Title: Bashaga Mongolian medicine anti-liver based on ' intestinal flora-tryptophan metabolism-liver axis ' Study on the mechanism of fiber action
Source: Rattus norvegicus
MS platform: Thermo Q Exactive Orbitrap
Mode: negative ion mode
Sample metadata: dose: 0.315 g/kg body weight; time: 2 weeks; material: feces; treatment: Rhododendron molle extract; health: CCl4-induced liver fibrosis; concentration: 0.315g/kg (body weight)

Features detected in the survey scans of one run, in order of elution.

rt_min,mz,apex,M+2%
11.94,221.8739,9.4e4,-
11.94,636.4460,9.3e4,-
11.94,762.5332,7.8e4,-
11.94,603.4615,7.2e4,-
11.94,163.0250,7.1e4,-
11.94,571.4354,7.0e4,-
11.94,149.0092,6.9e4,-
11.94,167.9306,6.9e4,-
11.94,463.1597,6.7e4,-
11.94,300.0567,6.5e4,-
11.94,147.9688,6.3e4,-
11.94,161.8836,5.8e4,-
11.94,232.8249,3.8e4,-
11.94,165.9156,3.5e4,-
11.94,666.4561,3.5e4,-
11.98,115.9152,2.8e5,-
11.98,115.9227,2.8e5,-
11.98,356.0466,2.5e5,-
11.98,328.0518,2.2e5,-
11.98,400.1474,1.3e5,-
11.98,176.8423,1.2e5,-
11.98,216.9438,1.1e5,-
11.98,115.8867,8.8e4,-
11.98,115.9534,8.8e4,-
11.98,299.9306,8.3e4,-
11.98,184.9139,8.0e4,-
11.98,115.9262,6.2e4,-
11.98,128.9272,5.8e4,-
11.98,153.0042,5.6e4,-
11.98,158.9379,5.5e4,-
11.98,228.9039,5.5e4,-
11.98,136.9690,5.0e4,-
12.01,525.3250,3.1e5,-
12.01,457.3683,1.3e5,-
12.01,654.4572,1.2e5,-
12.01,382.9426,5.5e4,-
12.05,241.8984,7.3e4,-
12.05,223.8717,4.8e4,-
12.05,626.7928,4.5e4,-
12.05,145.9176,4.4e4,-
12.08,180.8411,5.5e4,-
12.12,593.4782,2.1e5,-
12.12,575.2676,9.3e4,-
12.12,656.4727,6.0e4,-
12.16,309.1738,2.3e5,-
12.16,517.0565,1.2e5,-
12.16,515.0595,1.0e5,-
12.16,509.2933,7.6e4,-
12.16,268.7788,6.9e4,-
12.16,597.4840,5.5e4,-
12.19,596.2870,1.6e5,-
12.19,270.7780,5.8e4,-
12.19,681.2637,4.4e4,-
12.19,766.2413,3.7e4,-
12.19,326.1870,3.5e4,-
12.23,425.3632,5.4e5,-
12.23,407.1889,2.2e5,-
12.23,486.3255,9.9e4,-
12.23,510.3404,8.4e4,-
12.23,492.1663,5.3e4,-
12.23,155.0350,3.6e4,-
12.26,551.3039,5.0e5,-
12.26,525.2882,3.7e5,-
12.26,457.2260,1.9e5,-
12.26,230.8806,6.0e4,-
12.26,132.8665,5.9e4,-
12.26,691.3871,5.5e4,-
12.26,519.3661,5.0e4,-
12.26,676.4386,4.3e4,-
12.26,200.8853,4.1e4,-
12.26,511.2745,3.9e4,-
12.26,493.3506,3.4e4,-
12.30,617.5099,4.6e5,5
12.30,369.1733,2.0e5,-
12.30,904.8536,1.8e5,102
12.30,497.2939,1.8e5,-
12.30,908.8470,1.2e5,-
12.30,614.9517,1.1e5,-
12.30,902.8565,9.4e4,-
12.30,536.3563,8.7e4,-
12.30,910.8426,6.1e4,-
12.33,383.1894,9.4e4,-
12.33,600.5199,8.9e4,-
12.33,757.7811,4.4e4,-
12.33,497.2571,3.6e4,-
12.33,442.9368,3.2e4,-
12.37,349.0967,1.4e5,-
12.37,243.8886,8.8e4,-
12.37,507.4412,5.4e4,-
12.37,142.9226,5.2e4,-
12.37,362.7142,5.1e4,-
12.37,499.3093,4.3e4,-
12.37,226.8008,3.2e4,-
12.41,571.4363,5.0e4,-
12.44,141.9225,4.3e5,-
12.44,341.2693,1.2e5,-
12.44,888.8595,6.0e4,-
12.44,890.8531,4.5e4,-
12.44,343.9203,3.5e4,-
12.44,139.9281,3.4e4,-
12.44,180.8895,3.2e4,-
12.48,532.9249,4.4e5,37
12.48,368.9366,8.6e4,-
12.48,200.9538,5.9e4,-
12.48,433.2043,4.2e4,-
12.48,323.9794,3.4e4,-
12.51,241.8985,1.6e5,-
12.51,558.9243,1.4e5,-
12.51,197.0096,8.1e4,-
12.51,211.0254,6.8e4,-
12.51,224.8029,5.1e4,-
12.51,360.7144,4.5e4,-
12.51,181.0140,3.9e4,-
12.51,193.0147,3.4e4,-
12.51,223.0255,3.3e4,-
12.55,366.9396,2.4e5,-
12.55,121.0030,9.8e4,-
12.55,150.9904,7.1e4,-
12.55,118.0033,6.5e4,-
12.55,190.9371,5.4e4,-
12.55,452.8957,5.3e4,-
12.55,725.0575,4.8e4,-
12.55,117.0188,4.6e4,-
12.55,227.8298,4.2e4,-
12.55,149.9869,4.1e4,-
12.55,705.8114,3.9e4,-
12.59,196.0256,2.3e5,-
12.59,475.8809,9.1e4,-
12.59,125.9276,9.1e4,-
12.59,560.9208,5.8e4,-
12.59,505.2624,5.0e4,-
12.59,727.0549,4.8e4,-
12.59,570.5092,4.1e4,-
12.59,308.8159,3.5e4,-
12.59,163.9074,3.3e4,-
12.62,161.0094,4.5e5,-
12.62,382.2209,2.6e5,-
12.62,535.0492,1.7e5,-
12.62,587.4994,1.0e5,-
12.62,365.2303,9.3e4,-
12.62,118.9254,8.7e4,-
12.62,722.1294,5.6e4,-
12.62,560.8581,5.6e4,-
12.62,133.9983,4.8e4,-
12.62,136.9691,4.5e4,-
12.62,212.0205,3.9e4,-
12.62,147.0187,3.8e4,-
12.66,126.9037,5.6e5,-
12.66,395.1891,3.0e5,-
12.66,439.3215,2.4e5,-
12.66,479.1542,2.4e5,-
12.66,397.1683,2.1e5,-
12.66,525.3248,2.1e5,-
12.66,218.9054,1.4e5,-
12.66,199.0253,1.2e5,-
12.66,107.9548,1.1e5,-
12.66,144.0191,1.1e5,-
12.66,146.9589,1.1e5,-
12.66,142.9227,1.1e5,-
12.66,146.0348,1.0e5,-
12.66,187.0252,1.0e5,-
12.66,124.9537,9.1e4,-
12.66,148.0141,5.4e4,-
12.66,149.0093,5.2e4,-
12.66,173.0206,4.9e4,-
12.69,106.0032,2.7e5,-
12.69,403.9026,8.0e4,-
12.69,140.0242,7.5e4,-
12.69,164.0091,7.4e4,-
12.69,109.0029,5.6e4,-
12.69,170.0179,4.2e4,-
12.69,130.0398,4.1e4,-
12.69,169.9985,3.7e4,-
12.73,459.3434,9.3e4,-
12.73,236.9788,4.5e4,-
12.76,246.8949,2.3e5,-
12.76,245.9027,2.2e5,-
12.76,243.9119,9.9e4,-
12.76,188.9031,7.7e4,-
12.76,136.0140,5.7e4,-
12.80,346.9300,4.3e5,-
12.80,580.9881,2.9e5,-
12.80,582.9854,2.5e5,-
12.80,239.9444,2.1e5,-
12.80,348.9253,1.8e5,-
12.80,517.2256,1.7e5,-
12.80,283.9343,1.3e5,-
12.80,353.1999,1.1e5,-
12.80,578.9909,1.1e5,-
12.80,216.8797,1.1e5,-
12.80,184.9138,9.7e4,-
12.80,241.9398,9.3e4,-
12.80,600.5203,9.2e4,-
12.80,198.9034,8.5e4,-
12.80,250.8914,8.3e4,-
12.80,171.0652,7.5e4,-
12.80,152.9202,6.1e4,-
12.80,285.9299,5.7e4,-
12.84,617.5098,3.8e5,-
12.84,116.0240,1.1e5,-
12.84,228.9041,7.7e4,-
12.84,202.9281,6.8e4,-
12.84,109.9982,6.3e4,-
12.84,243.8823,4.5e4,-
12.87,576.9752,1.2e5,-
12.87,426.3667,1.1e5,-
12.87,510.3409,8.5e4,-
